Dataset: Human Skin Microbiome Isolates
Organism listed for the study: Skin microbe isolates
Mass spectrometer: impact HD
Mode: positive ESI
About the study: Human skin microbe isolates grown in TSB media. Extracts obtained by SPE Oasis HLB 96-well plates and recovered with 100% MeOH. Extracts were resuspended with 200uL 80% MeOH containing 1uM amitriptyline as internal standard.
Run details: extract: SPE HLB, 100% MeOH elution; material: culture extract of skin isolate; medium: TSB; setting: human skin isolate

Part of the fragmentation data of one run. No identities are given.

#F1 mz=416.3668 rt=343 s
311.2821 (100), 132.0764 (65), 312.2881 (23), 416.3648 (16), 114.0633 (13), 133.0798 (11), 150.0869 (8), 251.0317 (5), 88.0434 (5)

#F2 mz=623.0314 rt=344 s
540.0038 (100), 623.0311 (90), 477.9851 (39), 558.0138 (34), 393.9631 (25), 475.9897 (23), 455.9822 (22), 413.9694 (15), 331.9446 (13), 415.9650 (12), 541.0048 (10), 351.9518 (8), 289.9305 (7), 457.9781 (7), 333.9398 (6), 290.9154 (5), 373.9572 (5), 125.9647 (5), 395.9598 (5), 329.9471 (4), 291.9260 (4)

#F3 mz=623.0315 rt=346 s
540.0038 (100), 623.0318 (96), 477.9851 (38), 558.0156 (33), 475.9892 (25), 393.9629 (24), 455.9830 (18), 415.9662 (15), 413.9708 (14), 331.9431 (12), 351.9497 (10), 541.0052 (10), 289.9315 (8), 457.9776 (7), 287.9359 (5), 291.9247 (4), 353.9465 (4)

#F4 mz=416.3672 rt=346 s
311.2834 (100), 132.0756 (85), 312.2848 (19), 416.3641 (16), 114.0629 (7), 150.0875 (7)

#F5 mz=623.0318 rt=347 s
540.0039 (100), 623.0317 (88), 477.9854 (39), 558.0156 (32), 393.9634 (24), 475.9898 (22), 455.9828 (20), 413.9705 (16), 331.9436 (14), 415.9661 (13), 541.0072 (10), 351.9514 (9), 289.9302 (8), 457.9793 (6), 353.9466 (6), 269.9236 (5), 290.9140 (5), 373.9567 (5), 395.9598 (5), 287.9341 (5), 311.9353 (5), 329.9471 (4)

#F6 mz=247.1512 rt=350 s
124.0595 (100), 148.0626 (25), 120.0539 (24), 154.0520 (15), 107.0312 (10), 103.0241 (7), 153.0410 (6), 165.0901 (6), 111.9951 (5)

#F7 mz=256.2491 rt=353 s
256.2491 (100), 102.0610 (14), 88.0438 (7), 144.1142 (5), 130.0983 (4), 116.0804 (3), 89.0474 (3), 148.9871 (3), 130.9753 (3)

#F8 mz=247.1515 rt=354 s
124.0598 (100), 148.0623 (21), 120.0536 (21), 154.0505 (17), 165.0935 (15), 107.0306 (9), 125.0643 (5), 83.0284 (4)

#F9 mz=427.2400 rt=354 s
311.2836 (100), 427.2346 (16), 312.2844 (14), 315.1056 (7), 299.2470 (6), 84.0484 (6), 301.1274 (5), 81.0366 (5)

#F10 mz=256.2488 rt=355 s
256.2483 (100), 88.0433 (12), 102.0599 (6), 116.0783 (5), 172.1464 (3), 148.9882 (2), 74.0242 (2), 186.1648 (2), 214.1988 (2), 144.1146 (2)

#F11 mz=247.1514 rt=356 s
124.0593 (100), 148.0620 (28), 120.0535 (23), 154.0492 (9), 98.0300 (9), 165.0894 (7), 107.0302 (6), 125.0611 (6), 153.0410 (4)

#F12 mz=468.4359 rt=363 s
368.3436 (100), 311.2832 (63), 468.4376 (45), 369.3468 (28), 328.3087 (20), 312.2859 (14), 102.0603 (11), 85.0317 (5), 329.3155 (5), 123.0890 (4)

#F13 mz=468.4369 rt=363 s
368.3453 (100), 311.2846 (69), 468.4364 (47), 102.0618 (24), 369.3453 (23), 312.2869 (13), 328.3098 (12), 329.3114 (8), 123.0891 (5)

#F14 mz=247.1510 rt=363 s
124.0600 (100), 154.0494 (27), 148.0633 (21), 120.0533 (19), 107.0307 (15), 103.0251 (8), 98.0309 (6), 125.0615 (5), 165.0921 (5), 245.1100 (5)

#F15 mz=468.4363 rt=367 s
368.3418 (100), 311.2837 (65), 468.4371 (51), 369.3470 (29), 328.3116 (12), 102.0626 (11), 312.2846 (11)

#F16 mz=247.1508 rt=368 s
124.0600 (100), 148.0629 (23), 154.0495 (18), 120.0530 (14), 107.0313 (13), 165.0903 (8), 125.0637 (5)

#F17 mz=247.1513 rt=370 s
124.0593 (100), 148.0631 (22), 120.0523 (12), 83.0271 (9), 107.0315 (8), 154.0506 (8), 165.0923 (8), 98.0302 (7), 149.0657 (4)

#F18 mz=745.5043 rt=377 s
194.9821 (100), 745.5022 (35), 551.5007 (14), 195.9854 (11), 552.5103 (8), 622.0369 (5)

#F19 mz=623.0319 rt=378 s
540.0036 (100), 623.0315 (91), 477.9857 (38), 558.0158 (30), 393.9644 (24), 475.9903 (22), 455.9824 (21), 413.9708 (15), 415.9656 (14), 331.9437 (13), 541.0070 (10), 351.9504 (9), 289.9305 (8), 457.9786 (6), 373.9554 (5), 353.9476 (5), 269.9224 (5), 395.9586 (4), 287.9359 (4), 329.9474 (4), 125.9644 (4), 333.9381 (4)

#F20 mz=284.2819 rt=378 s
284.2821 (100), 102.0608 (11), 116.0794 (4), 88.0426 (4), 74.0258 (2), 144.1146 (2), 172.1485 (2), 71.0511 (2), 158.1301 (2), 214.1917 (2), 282.2605 (2), 95.0548 (2)

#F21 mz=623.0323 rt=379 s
540.0043 (100), 623.0315 (93), 558.0158 (39), 477.9849 (39), 475.9901 (26), 393.9637 (25), 455.9824 (21), 415.9662 (16), 413.9704 (16), 331.9438 (15), 541.0048 (12), 351.9505 (10), 289.9302 (9), 353.9465 (6), 457.9795 (6), 269.9234 (6), 125.9647 (5), 333.9379 (5), 290.9147 (5), 373.9558 (5), 291.9271 (5), 287.9340 (5)

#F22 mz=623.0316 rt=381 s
540.0034 (100), 623.0325 (94), 477.9851 (39), 558.0154 (33), 393.9633 (30), 475.9898 (25), 455.9833 (24), 413.9705 (17), 415.9676 (16), 331.9441 (14), 541.0063 (11), 351.9511 (10), 289.9301 (8), 457.9789 (7), 353.9470 (6), 269.9220 (5), 125.9648 (5), 287.9346 (5), 291.9262 (5), 311.9370 (5), 329.9474 (5), 290.9152 (5)

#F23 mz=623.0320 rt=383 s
540.0045 (100), 623.0314 (86), 477.9856 (40), 558.0156 (31), 393.9633 (25), 475.9897 (24), 455.9823 (22), 413.9703 (18), 415.9657 (14), 331.9445 (14), 351.9505 (11), 541.0065 (9), 289.9309 (8), 269.9227 (6), 353.9480 (5), 291.9266 (5), 287.9352 (5), 457.9806 (5), 373.9558 (4), 333.9400 (4), 478.9872 (4), 395.9602 (4)

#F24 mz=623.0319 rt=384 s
540.0042 (100), 623.0318 (89), 477.9853 (39), 558.0157 (36), 393.9635 (26), 475.9893 (26), 455.9826 (23), 413.9712 (16), 415.9658 (14), 331.9441 (13), 351.9515 (10), 541.0068 (9), 289.9313 (8), 457.9791 (7), 373.9573 (7), 125.9645 (5), 287.9355 (5), 269.9240 (5), 290.9144 (5), 478.9796 (5), 353.9455 (5), 329.9489 (4)

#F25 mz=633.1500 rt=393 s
633.1497 (100), 357.0567 (24), 356.0607 (17), 301.0481 (15), 286.9950 (13), 223.0461 (12), 299.0504 (11), 355.0597 (11), 284.9964 (10), 285.9983 (10), 225.0373 (9), 73.0121 (9), 361.0161 (9), 300.0520 (8), 226.0286 (7), 373.0911 (7), 224.0481 (6), 358.0599 (6), 283.0353 (4), 167.0324 (4), 227.0252 (4), 268.9770 (3)

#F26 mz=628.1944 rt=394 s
355.0610 (100), 299.0497 (58), 223.0460 (52), 284.9962 (50), 356.0608 (36), 225.0267 (29), 357.0583 (25), 359.0202 (24), 300.0519 (18), 371.0923 (16), 224.0470 (16), 266.9845 (15), 285.9968 (15), 149.0199 (13), 281.0376 (12), 360.0169 (12), 73.0119 (12), 301.0462 (9), 207.0145 (9), 167.0342 (9), 286.9946 (9), 303.0082 (8)

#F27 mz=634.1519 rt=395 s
634.1499 (100), 357.0599 (25), 359.0579 (14), 358.0579 (13), 356.0606 (13), 287.0002 (10), 224.0460 (10), 268.9821 (9), 300.0531 (8), 361.0180 (8), 225.0387 (8), 227.0273 (7), 301.0493 (6), 360.0229 (6), 223.0517 (6), 374.0928 (5), 569.3902 (5), 299.0496 (5), 285.9971 (5), 302.0452 (5), 283.0348 (5), 287.9924 (5)

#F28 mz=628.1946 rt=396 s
355.0601 (100), 284.9966 (53), 299.0504 (53), 223.0465 (47), 356.0620 (42), 359.0190 (28), 225.0262 (22), 357.0580 (22), 371.0917 (16), 281.0363 (15), 300.0498 (15), 266.9847 (15), 285.9981 (12), 73.0120 (10), 301.0504 (10), 224.0467 (10), 429.0823 (10), 149.0207 (9), 286.9927 (8), 341.0075 (8), 167.0332 (7), 625.0342 (7)

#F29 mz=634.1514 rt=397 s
634.1535 (100), 357.0546 (18), 301.0439 (16), 225.0395 (15), 358.0564 (13), 356.0620 (12), 227.0250 (11), 226.0241 (11), 287.9907 (11), 286.9943 (7), 224.0468 (6), 373.0941 (6), 355.0581 (5), 223.0457 (5), 343.0022 (5), 431.0768 (5), 221.0951 (5)

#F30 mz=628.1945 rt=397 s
355.0601 (100), 299.0500 (71), 284.9964 (56), 356.0609 (42), 223.0473 (37), 225.0263 (33), 359.0205 (28), 300.0521 (19), 357.0631 (19), 625.0324 (19), 224.0481 (15), 226.0271 (14), 149.0201 (14), 285.9958 (13), 266.9857 (12), 73.0114 (12), 360.0184 (11), 371.0949 (11), 207.0152 (10), 625.2792 (10), 286.9992 (10), 281.0377 (8)

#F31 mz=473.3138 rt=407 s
361.1851 (100), 305.1181 (83), 249.0523 (48), 362.1884 (41), 251.0323 (20), 417.2513 (20), 306.1224 (18), 307.0935 (17), 363.1626 (10), 471.3207 (9), 173.0150 (9), 250.0546 (7), 418.2528 (6), 470.3105 (4), 152.9774 (4), 157.9767 (4)

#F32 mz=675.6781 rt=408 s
338.3310 (100), 321.3039 (29), 339.3339 (26), 303.2910 (26), 97.0703 (15), 111.0878 (14), 123.0886 (10), 322.3047 (9), 114.0621 (9), 109.0718 (9), 135.0913 (9), 170.1310 (9), 163.1254 (9), 156.1159 (8), 177.1401 (7), 128.0790 (7), 149.1080 (7), 81.0356 (6), 137.1081 (6), 167.1189 (6), 121.0746 (5), 304.2946 (5)

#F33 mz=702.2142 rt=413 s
355.0597 (100), 299.0494 (55), 223.0463 (54), 359.0199 (49), 284.9975 (43), 356.0607 (34), 371.0923 (29), 429.0825 (23), 357.0565 (21), 225.0273 (21), 360.0201 (17), 300.0507 (15), 281.0382 (15), 341.0066 (13), 297.0700 (13), 285.9964 (11), 149.0214 (11), 224.0504 (11), 372.0942 (10), 430.0806 (9), 361.0160 (9), 301.0453 (9)

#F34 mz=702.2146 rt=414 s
355.0611 (100), 359.0198 (45), 299.0503 (44), 223.0459 (41), 356.0620 (39), 284.9974 (32), 429.0829 (24), 357.0606 (22), 371.0935 (22), 225.0269 (20), 300.0484 (16), 341.0064 (15), 360.0204 (15), 281.0374 (13), 430.0851 (9), 372.0926 (9), 361.0169 (9), 167.0337 (9), 73.0115 (8), 224.0482 (8), 285.9973 (8), 266.9851 (7)

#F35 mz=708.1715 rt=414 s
708.1710 (100), 357.0571 (20), 356.0608 (14), 358.0574 (12), 223.0470 (12), 299.0507 (11), 301.0461 (8), 361.0183 (8), 225.0439 (8), 362.0192 (6), 224.0473 (6), 302.0450 (6), 355.0587 (6), 227.0230 (5), 285.9980 (5), 300.0508 (5), 431.0746 (5), 284.9986 (4), 373.0895 (4), 430.0872 (4), 167.0316 (4), 372.0958 (4)

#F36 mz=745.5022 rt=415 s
194.9837 (100), 745.4979 (23), 551.5020 (14), 552.5054 (11), 195.9866 (5), 573.4869 (4)

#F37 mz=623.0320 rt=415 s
540.0041 (100), 623.0322 (88), 477.9853 (41), 558.0150 (36), 393.9633 (28), 475.9898 (25), 455.9828 (22), 413.9709 (17), 415.9658 (15), 331.9424 (15), 541.0063 (11), 351.9506 (10), 289.9293 (10), 457.9791 (7), 373.9563 (6), 287.9357 (6), 290.9140 (6), 329.9464 (6), 269.9224 (5), 395.9583 (5), 353.9458 (5), 309.9389 (5)

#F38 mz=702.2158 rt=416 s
355.0607 (100), 359.0191 (48), 299.0499 (47), 223.0457 (43), 284.9969 (37), 356.0607 (32), 429.0825 (20), 225.0259 (18), 371.0924 (17), 357.0581 (16), 360.0188 (15), 300.0494 (14), 281.0377 (13), 167.0326 (12), 301.0455 (12), 341.0085 (10), 285.9962 (10), 361.0186 (10), 224.0465 (10), 149.0213 (9), 297.0677 (9), 430.0824 (9)

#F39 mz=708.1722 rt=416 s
708.1710 (100), 357.0560 (24), 358.0593 (22), 356.0651 (14), 223.0460 (13), 300.0514 (11), 225.0428 (10), 301.0494 (10), 537.4886 (10), 302.0488 (10), 224.0475 (9), 286.9955 (7), 373.0941 (7), 285.9988 (6), 355.0590 (6), 431.0835 (6), 227.0278 (6), 299.0475 (6), 374.0918 (6), 361.0158 (6), 360.0222 (5), 284.9939 (5)

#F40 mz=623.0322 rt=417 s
540.0038 (100), 623.0316 (99), 477.9854 (42), 558.0145 (34), 393.9628 (24), 475.9895 (24), 455.9828 (22), 415.9663 (15), 413.9711 (14), 331.9434 (14), 351.9511 (13), 541.0057 (10), 289.9300 (8), 457.9769 (7), 353.9461 (6), 290.9149 (5), 287.9347 (5), 291.9267 (5), 373.9559 (5), 269.9229 (4), 352.9364 (4), 329.9478 (4)

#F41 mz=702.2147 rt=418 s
355.0613 (100), 299.0492 (50), 359.0186 (44), 223.0467 (37), 356.0617 (35), 371.0929 (23), 284.9973 (23), 225.0249 (22), 360.0178 (20), 429.0837 (19), 357.0598 (12), 224.0487 (11), 430.0832 (11), 361.0171 (11), 281.0376 (11), 285.9951 (10), 266.9854 (9), 149.0207 (9), 341.0103 (9), 300.0503 (9), 373.0865 (8), 167.0354 (7)

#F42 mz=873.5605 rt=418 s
873.5601 (100), 356.2398 (1)

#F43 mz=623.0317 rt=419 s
540.0045 (100), 623.0317 (93), 477.9846 (42), 558.0143 (34), 393.9636 (28), 475.9892 (25), 455.9823 (20), 415.9654 (15), 413.9702 (15), 331.9429 (14), 351.9498 (10), 541.0063 (10), 289.9290 (7), 457.9790 (7), 395.9583 (5), 373.9561 (5), 287.9345 (5), 269.9236 (5), 353.9466 (5), 125.9642 (5), 333.9397 (5), 290.9154 (5)

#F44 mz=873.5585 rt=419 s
873.5600 (100), 299.2443 (1), 711.5128 (1)

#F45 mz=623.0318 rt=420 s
540.0038 (100), 623.0318 (83), 477.9856 (38), 558.0154 (30), 393.9633 (25), 475.9899 (24), 455.9832 (20), 413.9709 (17), 331.9439 (15), 415.9669 (14), 351.9505 (11), 541.0063 (10), 289.9305 (8), 457.9790 (7), 353.9466 (5), 373.9565 (5), 125.9653 (5), 269.9236 (5), 290.9151 (5), 329.9473 (5), 287.9345 (5), 395.9600 (4)

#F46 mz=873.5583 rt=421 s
873.5586 (100), 355.2311 (1), 388.2717 (1)

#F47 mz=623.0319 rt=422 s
540.0039 (100), 623.0320 (90), 477.9849 (41), 558.0151 (36), 393.9638 (25), 475.9893 (25), 455.9829 (21), 413.9703 (17), 331.9445 (13), 415.9665 (13), 351.9515 (11), 541.0081 (10), 289.9305 (9), 457.9798 (7), 373.9562 (6), 353.9443 (5), 269.9240 (5), 395.9597 (5), 290.9148 (5), 287.9352 (5), 291.9265 (4), 125.9649 (4)

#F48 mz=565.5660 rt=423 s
282.2664 (100), 310.2993 (99), 311.3024 (26), 283.2701 (22), 327.3254 (17), 309.3129 (17), 299.2941 (17), 281.2817 (14), 300.2945 (6), 312.3091 (5), 565.5702 (4)

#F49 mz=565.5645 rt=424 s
282.2662 (100), 310.2995 (98), 311.3015 (24), 283.2694 (23), 327.3257 (19), 299.2936 (18), 309.3156 (17), 281.2817 (17), 565.5633 (5), 328.3311 (5), 284.2764 (4), 300.2976 (4)

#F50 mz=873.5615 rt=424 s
873.5594 (100), 711.4639 (2)

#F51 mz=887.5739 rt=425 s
887.5751 (100), 387.2676 (1)

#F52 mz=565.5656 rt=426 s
310.2987 (100), 282.2661 (90), 311.3015 (20), 283.2687 (19), 309.3156 (18), 299.2940 (18), 327.3271 (15), 281.2807 (14), 328.3286 (6), 565.5619 (4), 284.2766 (4), 300.2941 (4)

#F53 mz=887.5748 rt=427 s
887.5748 (100), 369.2531 (1), 370.2569 (1), 725.5233 (1)

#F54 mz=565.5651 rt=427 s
310.2988 (100), 282.2661 (88), 311.3019 (24), 283.2696 (19), 309.3148 (18), 327.3264 (17), 281.2834 (17), 299.2936 (16), 300.2950 (5), 328.3301 (4)

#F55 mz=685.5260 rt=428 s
369.2538 (100), 299.2466 (86), 108.9986 (24), 327.2419 (23), 300.2472 (18), 370.2612 (16), 137.1071 (12), 225.2045 (12), 109.0714 (12), 127.0120 (11), 297.2305 (11), 183.0451 (9), 207.1918 (8), 123.0896 (8), 95.0546 (8), 96.9961 (8), 81.0380 (7), 111.0884 (7), 97.0706 (7), 81.0021 (6), 151.1254 (6), 201.0545 (6)

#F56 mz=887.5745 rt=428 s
887.5745 (100), 369.2566 (1), 387.2655 (1)

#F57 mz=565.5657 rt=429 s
310.2992 (100), 282.2661 (96), 311.3020 (20), 299.2935 (18), 281.2813 (17), 327.3277 (16), 283.2698 (16), 309.3136 (14), 300.2974 (5), 328.3286 (4)

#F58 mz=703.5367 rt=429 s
369.2551 (100), 145.0251 (49), 299.2456 (34), 108.9988 (33), 127.0123 (32), 387.2654 (30), 137.1066 (30), 225.2029 (29), 370.2596 (27), 123.0896 (17), 109.0728 (17), 111.0872 (17), 95.0550 (16), 207.1923 (14), 125.1050 (11), 355.0599 (11), 96.9969 (11), 151.1241 (11), 84.9968 (10), 81.0374 (10), 99.0145 (9), 243.2151 (9)

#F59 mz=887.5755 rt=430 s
887.5748 (100), 370.2542 (1)

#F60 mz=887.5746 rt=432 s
887.5756 (100), 725.5172 (1), 370.2593 (1), 369.2538 (1)
